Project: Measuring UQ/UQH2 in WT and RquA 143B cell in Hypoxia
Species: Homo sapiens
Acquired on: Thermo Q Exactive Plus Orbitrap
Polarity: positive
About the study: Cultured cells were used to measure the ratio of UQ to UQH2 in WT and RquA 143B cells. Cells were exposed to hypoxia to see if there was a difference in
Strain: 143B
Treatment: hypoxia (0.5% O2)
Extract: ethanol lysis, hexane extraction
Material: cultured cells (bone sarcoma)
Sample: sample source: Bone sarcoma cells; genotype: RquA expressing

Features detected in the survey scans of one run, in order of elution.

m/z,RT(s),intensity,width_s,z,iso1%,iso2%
686.575,276,8.5e4,1,1,53,-
636.550,276,5.0e4,2,1,56,-
730.542,276,4.0e4,3,-,-,-
642.661,276,6.8e4,5,-,-,-
635.650,276,5.5e4,3,-,-,-
610.608,276,1.7e5,2,-,-,-
650.644,276,1.4e5,5,-,-,-
679.445,276,1.3e5,2,-,-,-
617.643,276,5.8e4,8,-,-,-
608.582,276,5.3e4,5,1,42,-
862.625,277,6.8e4,2,-,-,-
601.560,277,9.7e4,2,1,44,-
618.553,277,5.6e4,2,-,-,-
755.571,277,4.9e4,1,-,-,-
618.563,277,5.0e4,1,-,-,-
724.508,277,1.5e5,3,-,-,-
696.473,277,6.2e4,3,-,-,-
608.568,277,4.6e4,1,-,-,-
872.711,277,3.8e4,2,-,-,-
647.451,277,3.4e4,1,-,-,-
625.476,278,9.8e4,2,1,48,-
740.555,278,3.4e4,1,-,-,-
833.581,278,8.7e4,3,-,-,-
624.608,278,4.2e4,2,-,-,-
765.541,278,9.5e4,2,-,-,-
725.505,278,6.4e4,2,-,-,-
828.675,278,4.9e4,1,-,-,-
676.611,278,3.6e4,1,-,-,-
807.407,278,8.6e4,3,-,-,-
643.658,278,3.6e4,4,-,-,-
725.514,279,4.2e4,1,-,-,-
686.342,279,3.9e4,2,-,-,-
861.687,279,5.4e4,1,-,-,-
691.922,279,5.1e4,2,-,-,-
732.939,279,1.5e5,2,2,68,-
765.549,279,1.3e5,3,-,-,-
663.089,279,1.2e5,3,-,-,-
806.578,279,1.0e5,4,-,-,-
721.496,279,8.0e4,3,-,-,-
642.655,279,6.7e4,3,-,-,-
602.615,279,6.2e4,1,-,-,-
755.565,279,6.0e4,3,-,-,-
660.667,279,5.9e4,4,-,-,-
662.891,279,5.4e4,1,-,-,-
601.612,279,5.4e4,1,-,-,-
638.624,279,5.1e4,1,-,-,-
826.673,279,4.5e4,2,-,-,-
641.641,279,3.9e4,4,-,-,-
760.468,279,3.7e4,4,-,-,-
680.240,279,1.1e5,3,-,-,-
681.388,279,8.3e4,2,-,-,-
976.772,279,5.6e4,5,-,-,-
862.646,279,6.4e4,2,-,-,-
781.571,279,6.0e4,2,-,-,-
606.616,279,4.2e4,2,-,-,-
688.441,279,1.2e5,2,-,-,-
734.440,279,4.9e4,1,-,-,-
670.411,279,4.0e4,2,-,-,-
712.424,279,3.5e4,1,-,-,-
807.580,279,5.9e4,3,-,-,-
648.435,279,5.6e4,3,-,-,-
849.673,279,5.5e4,1,-,-,-
680.173,279,3.5e4,1,-,-,-
662.957,279,5.8e4,1,-,-,-
828.679,279,5.1e4,2,-,-,-
806.407,280,9.8e4,3,-,-,-
733.940,280,8.7e4,2,-,-,-
808.413,280,6.2e4,3,-,-,-
664.090,280,5.8e4,2,-,-,-
647.430,280,4.3e4,2,-,-,-
711.519,280,1.2e5,5,-,-,-
664.586,280,8.8e4,1,-,-,-
804.588,280,6.2e4,3,-,-,-
832.562,280,5.9e4,2,-,-,-
817.659,280,5.3e4,2,-,-,-
842.664,280,4.0e4,1,-,-,-
708.259,280,3.6e4,2,-,-,-
837.590,280,1.4e5,2,1,43,-
600.610,280,1.1e5,7,-,-,-
605.612,280,1.2e5,0,-,-,-
635.653,280,8.5e4,1,-,-,-
618.625,280,7.7e4,1,1,53,-
805.593,280,4.3e4,2,-,-,-
757.557,280,3.7e4,1,-,-,-
645.545,280,3.4e4,2,-,-,-
781.563,280,7.3e4,2,-,-,-
833.584,281,8.7e4,1,-,-,-
760.217,281,7.5e4,1,-,-,-
761.208,281,4.7e4,2,1,73,35
603.534,281,5.9e4,4,-,-,-
862.644,282,6.1e4,1,-,-,-
739.567,282,5.1e4,1,-,-,-
741.554,282,3.5e4,1,-,-,-
856.574,282,3.8e4,6,-,-,-
643.523,282,8.9e4,2,-,-,-
860.708,282,8.8e4,4,-,-,-
830.553,282,7.8e4,7,-,-,-
606.616,282,3.8e4,2,-,-,-
712.520,282,3.5e4,2,-,-,-
658.646,282,3.8e4,2,-,-,-
725.533,282,3.4e4,2,-,-,-
740.553,283,9.7e4,5,-,-,-
832.670,283,5.9e4,4,-,-,-
847.651,283,5.7e4,2,-,-,-
876.674,283,4.7e4,2,-,-,-
695.584,283,4.4e4,1,-,-,-
677.556,283,3.9e4,2,-,-,-
831.552,283,3.9e4,1,-,-,-
604.520,283,3.5e4,1,-,-,-
652.658,283,1.5e5,4,1,46,-
756.553,283,1.4e5,5,1,46,-
655.561,283,1.3e5,2,-,-,-
845.680,283,1.3e5,4,-,-,-
638.561,283,1.2e5,2,1,39,-
828.684,283,1.2e5,3,-,-,-
853.683,283,1.2e5,4,-,-,-
866.666,283,1.0e5,4,-,-,-
753.556,283,9.5e4,5,-,-,-
827.718,283,8.8e4,3,-,-,-
865.660,283,8.7e4,4,-,-,-
750.628,283,8.1e4,2,-,-,-
842.663,283,7.7e4,2,-,-,-
667.646,283,7.5e4,2,-,-,-
730.567,283,6.9e4,2,-,-,-
861.695,283,6.5e4,4,-,-,-
921.736,283,6.3e4,3,1,52,-
878.706,283,5.3e4,3,-,-,-
974.749,283,5.3e4,7,-,-,-
644.524,283,4.8e4,2,-,-,-
847.663,283,4.8e4,2,-,-,-
623.991,283,4.2e4,2,-,-,-
918.696,283,3.9e4,4,-,-,-
609.589,283,3.8e4,2,-,-,-
633.485,283,7.1e4,1,-,-,-
777.660,283,6.6e4,3,-,-,-
764.629,283,6.5e4,2,-,-,-
894.695,283,5.5e4,2,1,89,-
637.548,283,5.0e4,2,-,-,-
750.529,283,9.7e4,1,-,-,-
946.730,283,4.0e4,3,1,67,-
877.699,283,4.0e4,5,-,-,-
716.551,283,1.2e5,3,-,-,-
656.581,283,9.1e4,2,-,-,-
888.652,283,3.8e4,3,-,-,-
684.567,283,7.6e4,3,-,-,-
654.623,283,7.3e4,2,-,-,-
605.540,283,4.7e4,4,-,-,-
741.561,283,4.1e4,3,-,-,-
831.576,283,3.6e4,1,-,-,-
724.524,283,3.6e4,1,-,-,-
944.715,283,3.5e4,3,-,-,-
838.638,283,1.6e5,3,-,-,-
616.642,283,1.5e5,1,-,-,-
826.713,283,1.4e5,3,-,-,-
755.555,283,1.4e5,4,-,-,-
666.639,283,1.4e5,2,-,-,-
862.622,283,1.3e5,3,-,-,-
765.516,283,1.3e5,5,-,-,-
817.656,283,1.0e5,2,-,-,-
896.713,283,1.0e5,2,1,53,28
807.562,283,9.0e4,5,-,-,-
840.641,283,8.1e4,2,-,-,-
635.619,283,8.0e4,2,-,-,-
890.679,283,7.9e4,3,-,-,-
805.585,283,7.4e4,5,-,-,-
760.469,283,6.5e4,1,1,33,-
854.703,283,6.2e4,3,1,56,-
867.663,283,5.7e4,3,-,-,-
760.304,283,4.5e4,1,-,-,-
841.663,283,4.3e4,2,-,-,-
908.739,283,4.3e4,1,-,-,-
674.611,283,4.1e4,2,1,49,-
610.982,283,3.9e4,1,2,70,-
702.537,283,3.8e4,4,-,-,-
788.315,283,3.7e4,1,-,-,-
844.679,283,1.7e5,3,-,-,-
742.570,283,1.6e5,5,-,-,-
804.571,283,1.2e5,4,-,-,-
846.647,283,8.3e4,3,-,-,-
832.584,283,8.0e4,4,1,69,-
868.692,283,4.9e4,3,-,-,-
623.496,283,3.8e4,3,-,-,-
863.667,284,1.4e5,1,-,-,-
672.626,284,8.7e4,3,-,-,-
829.683,284,6.1e4,3,-,-,-
658.661,284,6.0e4,2,1,51,-
717.555,284,6.0e4,4,-,-,-
847.638,284,4.6e4,2,-,-,-
731.495,284,4.2e4,1,-,-,-
878.699,284,4.0e4,4,-,-,-
728.522,284,1.4e5,6,1,50,-
694.612,284,4.7e4,2,1,61,-
889.692,284,7.5e4,8,-,-,-
658.517,284,6.5e4,2,1,68,-
894.696,284,5.4e4,2,1,80,-
837.624,284,1.2e5,6,-,-,-
686.555,284,4.7e4,2,1,44,-
712.528,284,4.5e4,3,1,45,73
688.626,284,9.3e4,3,1,45,-
739.546,284,3.9e4,1,-,-,-
